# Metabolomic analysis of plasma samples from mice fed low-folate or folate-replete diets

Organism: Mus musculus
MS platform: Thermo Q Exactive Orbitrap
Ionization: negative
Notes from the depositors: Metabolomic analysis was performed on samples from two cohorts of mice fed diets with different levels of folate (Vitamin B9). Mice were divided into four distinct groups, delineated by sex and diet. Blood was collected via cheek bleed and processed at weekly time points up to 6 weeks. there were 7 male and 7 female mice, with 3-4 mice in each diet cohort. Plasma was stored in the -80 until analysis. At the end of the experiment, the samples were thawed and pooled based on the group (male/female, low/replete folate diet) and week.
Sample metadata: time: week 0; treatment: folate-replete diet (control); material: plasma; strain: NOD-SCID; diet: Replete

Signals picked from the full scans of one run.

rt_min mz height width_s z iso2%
1.64 739.516 1.4e5 14 - -
1.66 671.468 4.0e5 25 1 -
1.66 327.254 2.9e5 15 - -
1.66 91.065 2.9e5 11 - -
1.66 774.549 2.4e5 8 - -
1.66 283.281 2.4e5 13 - -
1.66 780.559 2.3e5 8 - -
1.66 93.621 1.9e5 12 - -
1.68 763.566 4.3e5 29 1 -
1.68 332.268 2.9e5 15 - -
1.68 357.281 2.7e5 20 - -
1.68 94.068 2.4e5 11 - -
1.68 223.799 1.9e5 10 - -
1.68 339.328 1.4e5 14 - -
1.68 81.810 1.0e5 7 - -
1.68 79.957 8.2e4 6 - -
1.70 349.276 5.1e5 11 - -
1.70 447.135 3.8e5 11 - -
1.70 763.517 3.6e5 17 - -
1.70 746.517 3.0e5 18 - -
1.70 742.542 2.7e5 21 - -
1.70 70.314 2.6e5 16 - -
1.70 571.168 2.2e5 11 - -
1.70 393.193 2.2e5 16 - -
1.70 743.546 2.1e5 20 - -
1.70 293.249 2.0e5 22 - -
1.70 71.013 1.7e5 10 - -
1.70 761.551 1.7e5 10 - -
1.70 136.863 1.3e5 14 - -
1.72 265.218 4.6e5 14 - -
1.72 577.377 3.0e5 14 - -
1.72 507.273 2.3e5 13 - -
1.74 699.499 3.7e5 21 1 -
1.74 896.602 3.1e5 20 - -
1.74 125.900 3.0e5 14 - -
1.74 196.985 2.7e5 15 - -
1.74 725.514 2.4e5 17 - -
1.74 390.241 2.2e5 10 - -
1.74 281.127 2.0e5 20 - -
1.75 367.286 5.0e5 15 - -
1.75 297.281 4.6e5 17 - -
1.75 255.251 4.4e5 15 - -
1.75 766.545 4.0e5 22 - -
1.75 205.160 3.7e5 13 - -
1.75 279.113 3.1e5 16 - -
1.75 255.127 3.1e5 9 - -
1.75 822.582 3.1e5 36 - -
1.75 308.297 2.9e5 15 - -
1.75 608.358 2.7e5 26 - -
1.75 254.250 2.5e5 21 - -
1.75 363.182 2.4e5 14 - -
1.75 379.177 2.3e5 7 - -
1.75 315.255 1.6e5 13 - -
1.75 79.957 1.6e5 7 - -
1.77 330.139 4.6e5 9 - -
1.77 279.254 4.4e5 15 - -
1.77 469.366 4.2e5 13 - -
1.77 365.035 3.9e5 10 - -
1.77 698.490 3.4e5 22 - -
1.77 343.229 3.2e5 15 - -
1.77 277.146 2.5e5 10 - -
1.77 265.181 2.5e5 14 - -
1.77 317.213 2.5e5 15 - -
1.77 321.244 2.4e5 15 - -
1.77 714.512 2.1e5 23 - -
1.77 598.374 1.9e5 24 - -
1.77 507.253 1.9e5 22 - -
1.77 784.590 1.8e5 14 - -
1.77 501.301 1.8e5 11 - -
1.77 792.546 1.6e5 14 - -
1.77 268.192 1.5e5 8 - -
1.77 579.315 1.3e5 18 - -
1.79 247.171 5.0e5 10 - -
1.79 294.172 4.7e5 9 - -
1.79 319.229 4.3e5 11 - -
1.79 492.311 3.6e5 21 - -
1.79 235.171 3.5e5 14 - -
1.79 411.243 3.3e5 23 - -
1.79 377.198 3.2e5 11 - -
1.79 265.157 3.1e5 9 - -
1.79 849.607 3.1e5 14 - -
1.79 239.060 3.0e5 14 - -
1.79 359.188 2.5e5 8 - -
1.79 726.515 2.4e5 21 - -
1.79 599.322 2.3e5 13 - -
1.79 391.177 1.8e5 6 - -
1.79 229.181 1.8e5 16 - -
1.79 233.155 1.8e5 28 - -
1.79 361.240 1.8e5 9 - -
1.79 209.155 1.7e5 13 - -
1.79 574.316 1.6e5 9 - -
1.81 195.139 4.6e5 8 - -
1.81 267.197 4.6e5 9 - -
1.81 566.328 3.5e5 18 - -
1.81 335.224 3.2e5 11 - -
1.81 353.827 3.0e5 9 - -
1.81 264.161 2.1e5 22 - -
1.81 502.295 2.0e5 15 - -
1.81 564.333 1.6e5 15 - -
1.81 441.087 1.5e5 7 - -
1.83 193.091 4.7e5 6 - -
1.83 275.006 4.4e5 8 - -
1.83 180.019 4.3e5 20 - -
1.83 542.326 3.7e5 20 1 -
1.83 455.318 3.6e5 15 - -
1.83 339.255 3.5e5 10 - -
1.83 207.140 3.2e5 7 - -
1.83 281.177 3.1e5 18 - -
1.83 215.166 3.0e5 9 - -
1.83 520.342 2.8e5 22 - -
1.83 579.392 2.6e5 17 - -
1.83 263.165 2.5e5 15 - -
1.83 254.177 2.3e5 8 - -
1.83 257.213 2.3e5 8 - -
1.83 337.239 2.0e5 10 - -
1.83 253.181 1.7e5 13 - -
1.83 542.347 1.7e5 21 - -
1.83 327.172 1.5e5 9 - -
1.83 540.311 1.3e5 15 - -
1.83 700.503 1.1e5 14 - -
1.85 522.357 5.1e5 22 1 -
1.85 248.081 4.1e5 14 - -
1.85 223.029 3.1e5 18 - -
1.85 279.162 2.8e5 23 - -
1.85 226.182 2.4e5 21 - -
1.85 583.258 2.4e5 10 - -
1.85 323.224 2.3e5 9 - -
1.85 324.092 2.3e5 6 - -
1.85 377.161 2.2e5 9 - -
1.85 571.347 2.2e5 17 - -
1.85 610.376 2.0e5 20 - -
1.85 411.077 2.0e5 7 - -
1.85 504.309 1.8e5 11 - -
1.85 484.259 1.7e5 20 - -
1.85 274.091 1.6e5 6 - -
1.85 91.065 1.6e5 7 - -
1.85 767.547 1.2e5 8 - -
1.85 220.147 1.1e5 232 - -
1.85 109.975 9.0e4 15 - -
1.85 96.968 8.7e4 8 - -
1.87 468.250 3.8e5 22 1 -
1.87 498.263 3.6e5 11 1 -
1.87 269.140 3.0e5 11 - -
1.87 360.150 2.8e5 9 - -
1.87 556.283 2.7e5 16 - -
1.87 207.103 2.4e5 8 - -
1.87 595.291 2.3e5 11 - -
1.87 429.302 2.3e5 13 - -
1.87 419.258 2.3e5 21 - -
1.87 431.220 1.9e5 21 - -
1.87 932.604 1.7e5 10 - -
1.87 221.119 1.5e5 16 - -
1.87 449.328 1.4e5 16 - -
1.87 123.057 1.0e5 5 - -
1.87 474.263 9.3e4 8 - -
1.89 483.252 2.8e5 10 - -
1.89 503.301 2.3e5 20 - -
1.89 568.328 2.1e5 13 - -
1.89 267.161 2.0e5 9 - -
1.89 929.577 2.0e5 14 1 -
1.89 213.023 2.0e5 7 - -
1.89 490.295 1.9e5 15 - -
1.89 952.576 1.8e5 15 - -
1.89 521.345 1.5e5 13 - -
1.89 341.271 1.4e5 7 - -
1.89 238.146 1.2e5 5 - -
1.89 470.370 1.2e5 7 - -
1.89 300.125 1.2e5 8 - -
1.89 976.574 1.1e5 8 - -
1.89 78.958 1.1e5 20 - -
1.91 578.312 4.3e5 16 - -
1.91 226.145 4.0e5 8 - -
1.91 270.172 3.9e5 9 - -
1.91 550.316 3.2e5 25 1 -
1.91 211.134 2.9e5 17 - -
1.91 455.221 2.9e5 21 - -
1.91 496.276 2.7e5 16 - -
1.91 250.146 2.3e5 22 - -
1.91 540.331 2.2e5 16 - -
1.91 465.283 2.2e5 17 - -
1.91 462.274 1.7e5 22 - -
1.91 195.103 1.6e5 11 - -
1.91 395.221 1.3e5 15 - -
1.91 315.197 1.2e5 6 - -
1.91 211.098 1.0e5 24 - -
1.91 989.666 1.0e5 16 - -
1.91 94.180 8.3e4 15 - -
1.93 542.308 2.9e5 20 - -
1.93 156.082 1.9e5 7 - -
1.93 381.205 1.4e5 22 - -
1.93 954.589 1.4e5 10 - -
1.93 942.591 1.4e5 13 - -
1.93 333.208 9.2e4 17 - -
1.95 167.108 4.5e5 9 - -
1.95 904.574 2.2e5 13 - -
1.95 149.010 2.2e5 8 - -
1.95 199.134 2.2e5 15 - -
1.95 275.187 2.0e5 8 - -
1.95 156.116 1.9e5 8 - -
1.95 492.250 1.7e5 20 - -
1.95 166.041 1.7e5 8 - -
1.95 224.130 1.5e5 9 - -
1.95 423.253 1.5e5 16 - -
1.95 471.313 1.4e5 22 - -
1.95 239.002 1.4e5 6 - -
1.95 125.001 1.2e5 18 - -
1.95 283.156 1.2e5 20 - -
1.95 290.163 1.2e5 11 - -
1.95 167.038 9.7e4 10 - -
1.97 183.103 5.0e5 7 - -
1.97 928.574 3.7e5 14 - -
1.97 305.107 3.2e5 9 - -
1.97 303.092 3.1e5 7 - -
1.97 407.221 3.0e5 18 - -
1.97 528.295 2.5e5 17 - -
1.97 177.093 2.3e5 9 - -
1.97 212.130 2.1e5 7 - -
1.97 365.141 1.9e5 9 - -
1.97 200.079 1.8e5 7 - -
1.97 278.916 1.8e5 7 - -
1.97 263.006 1.6e5 8 - -
1.97 297.129 1.6e5 9 - -
1.97 91.065 1.3e5 8 - -
1.97 261.077 1.2e5 7 - -
1.97 329.192 1.1e5 9 - -
1.97 538.316 8.8e4 8 - -
1.98 351.019 4.3e5 10 - -
1.98 149.097 2.0e5 13 - -
1.98 290.144 1.7e5 8 - -
1.98 351.055 1.4e5 13 - -
1.98 180.103 1.4e5 6 - -
1.98 389.271 1.1e5 10 - -
1.98 485.329 1.0e5 12 - -
2.00 221.082 4.8e5 8 - -
2.00 231.161 2.6e5 8 - -
2.00 256.192 1.7e5 8 - -
2.00 165.092 1.7e5 26 - -
2.00 201.114 1.5e5 21 - -
2.00 331.192 1.2e5 14 - -
2.00 269.046 1.1e5 9 - -
2.00 245.013 1.1e5 9 - -
2.00 391.177 9.9e4 8 - -
2.00 272.187 8.4e4 6 - -
2.00 343.192 7.5e4 12 - -
2.02 203.129 2.2e5 7 - -
2.02 457.334 1.8e5 18 - -
2.02 375.185 1.6e5 15 - -
2.02 335.024 1.3e5 7 - -
2.02 160.019 1.3e5 7 - -
2.02 223.098 1.2e5 13 - -
2.02 130.931 9.1e4 21 - -
2.02 458.337 8.9e4 9 - -
2.04 119.050 3.9e5 9 - -
2.04 194.083 2.5e5 7 - -
2.04 125.900 2.0e5 6 - -
2.04 379.142 1.5e5 13 - -
2.04 253.051 1.5e5 10 - -
2.04 142.066 1.3e5 6 - -
2.04 413.240 1.1e5 8 - -
2.04 392.173 1.0e5 6 - -
2.04 212.003 1.0e5 12 - -
2.04 248.974 8.8e4 9 - -
2.04 127.113 8.2e4 7 - -
2.06 198.114 4.5e5 8 - -
2.06 217.018 3.0e5 9 - -
2.06 363.219 2.1e5 7 - -
2.06 369.214 1.9e5 9 - -
2.06 239.141 1.7e5 386 - -
2.06 170.119 1.3e5 15 - -
2.06 145.124 8.3e4 6 - -
2.06 261.150 7.2e4 6 - -
2.08 141.092 5.0e5 12 - -
2.08 248.093 4.0e5 7 - -
2.08 213.093 3.5e5 6 - -
2.08 251.141 3.0e5 7 - -
2.08 309.208 3.0e5 7 - -
2.08 373.152 2.4e5 6 - -
2.08 425.232 2.3e5 14 - -
2.08 187.098 1.9e5 6 - -
2.08 154.100 1.6e5 7 - -
2.08 303.182 1.3e5 10 - -
2.08 243.174 1.1e5 5 - -
2.08 423.276 9.0e4 7 - -
2.08 299.224 7.4e4 5 - -
2.10 209.082 4.2e5 6 - -
2.10 415.199 3.0e5 9 - -
2.10 229.145 1.9e5 15 - -
2.10 225.150 1.9e5 9 - -
2.10 231.124 1.1e5 10 - -
2.10 487.307 6.7e4 8 - -
2.12 279.136 2.4e5 7 - -
2.12 361.203 2.0e5 12 - -
2.12 125.900 1.8e5 5 - -
2.12 198.060 1.7e5 5 - -
2.12 225.114 1.6e5 30 - -
2.12 230.997 1.1e5 13 - -
2.12 199.098 1.0e5 16 - -
2.12 155.072 6.8e4 23 - -
2.14 173.119 2.5e5 7 - -
2.14 297.171 2.5e5 22 - -
2.14 245.140 2.4e5 6 - -
2.14 169.087 2.3e5 7 - -
2.14 358.170 1.8e5 7 - -
2.14 344.209 1.6e5 8 - -
2.14 517.283 1.1e5 7 - -
2.14 313.120 1.1e5 10 - -
2.14 297.208 8.8e4 7 - -
2.14 109.041 8.6e4 13 - -
2.14 263.129 7.9e4 9 - -
2.16 268.156 4.8e5 5 - -
2.16 281.161 3.2e5 6 - -
2.16 295.156 3.0e5 10 - -
2.16 142.100 3.0e5 6 - -
2.16 109.030 2.9e5 9 - -
2.16 499.308 2.9e5 7 - -
2.16 204.982 2.6e5 8 - -
2.16 201.150 1.9e5 9 - -
2.16 262.132 1.7e5 8 - -
2.16 196.098 1.6e5 7 - -
2.16 274.132 1.4e5 6 - -
2.16 189.114 1.3e5 7 - -
2.16 227.129 1.3e5 18 - -
2.16 181.087 8.7e4 15 - -
2.16 347.224 8.3e4 9 - -
2.16 269.104 8.1e4 9 - -
2.16 197.119 7.9e4 10 - -
2.18 242.140 4.8e5 6 - -
2.18 273.171 4.6e5 6 - -
2.18 283.192 4.1e5 6 - -
2.18 157.087 4.0e5 7 - -
2.18 281.176 3.9e5 5 - -
2.18 258.172 3.6e5 8 - -
2.18 185.028 3.3e5 12 - -
2.18 195.176 3.2e5 5 - -
2.18 256.156 3.1e5 6 - -
2.18 145.087 2.8e5 5 - -
2.18 179.035 2.8e5 3 - -
2.18 127.077 2.7e5 7 - -
2.18 380.258 2.5e5 7 - -
2.18 175.098 2.5e5 5 - -
2.18 279.127 2.2e5 5 - -
2.18 216.125 2.1e5 5 - -
2.18 176.054 2.0e5 3 - -
2.18 99.009 2.0e5 8 - -
2.18 321.138 1.9e5 8 - -
2.18 271.155 1.9e5 6 - -
2.18 188.039 1.7e5 6 - -
2.18 162.023 1.7e5 6 - -
2.18 385.188 1.4e5 7 - -
2.18 376.227 1.4e5 6 - -
2.18 335.224 1.3e5 7 - -
2.18 219.124 1.3e5 6 - -
2.18 154.088 1.2e5 9 - -
2.18 195.114 1.2e5 5 - -
2.18 365.234 1.2e5 6 - -
2.18 299.187 1.1e5 12 - -
2.18 327.219 1.0e5 14 - -
2.18 243.124 1.0e5 5 - -
2.18 303.146 9.9e4 6 - -
2.18 227.093 9.7e4 12 - -
2.18 246.208 9.4e4 9 - -
2.18 213.114 9.2e4 6 - -
2.18 224.094 9.0e4 9 - -
2.18 223.109 8.7e4 5 - -
2.18 185.082 8.6e4 34 - -
2.18 229.109 7.5e4 7 - -
2.18 326.173 7.4e4 6 - -
2.18 243.161 7.1e4 14 - -
2.18 700.504 6.2e4 16 - -
2.18 139.077 5.7e4 10 - -
2.20 184.098 4.2e5 12 - -
2.20 241.145 4.2e5 6 - -
2.20 277.112 3.5e5 5 - -
2.20 255.161 3.2e5 12 - -
2.20 149.061 2.9e5 5 - -
2.20 237.135 2.7e5 5 - -
2.20 163.077 2.6e5 6 - -
2.20 248.117 2.4e5 5 - -
2.20 339.157 1.9e5 3 - -
2.20 400.199 1.9e5 6 - -
2.20 410.196 1.8e5 7 - -
2.20 387.203 1.6e5 3 - -
2.20 269.176 1.5e5 7 - -
2.20 170.083 1.4e5 12 - -
2.20 281.140 1.3e5 6 - -
2.20 491.339 1.3e5 5 - -
2.20 330.204 1.2e5 5 - -
2.20 214.109 1.2e5 7 - -
2.20 171.067 1.1e5 27 - -
2.20 255.125 9.5e4 8 - -
2.20 221.119 8.0e4 9 - -
2.20 135.045 7.9e4 22 - -
2.20 345.139 6.2e4 8 - -
2.22 202.109 4.2e5 12 - -
2.22 393.266 1.5e5 15 - -
2.22 365.175 1.2e5 7 - -
2.23 164.072 2.6e5 13 - -
2.23 261.135 8.3e4 9 - -
2.23 191.020 6.3e4 12 - -
2.25 321.148 3.8e5 12 1 -
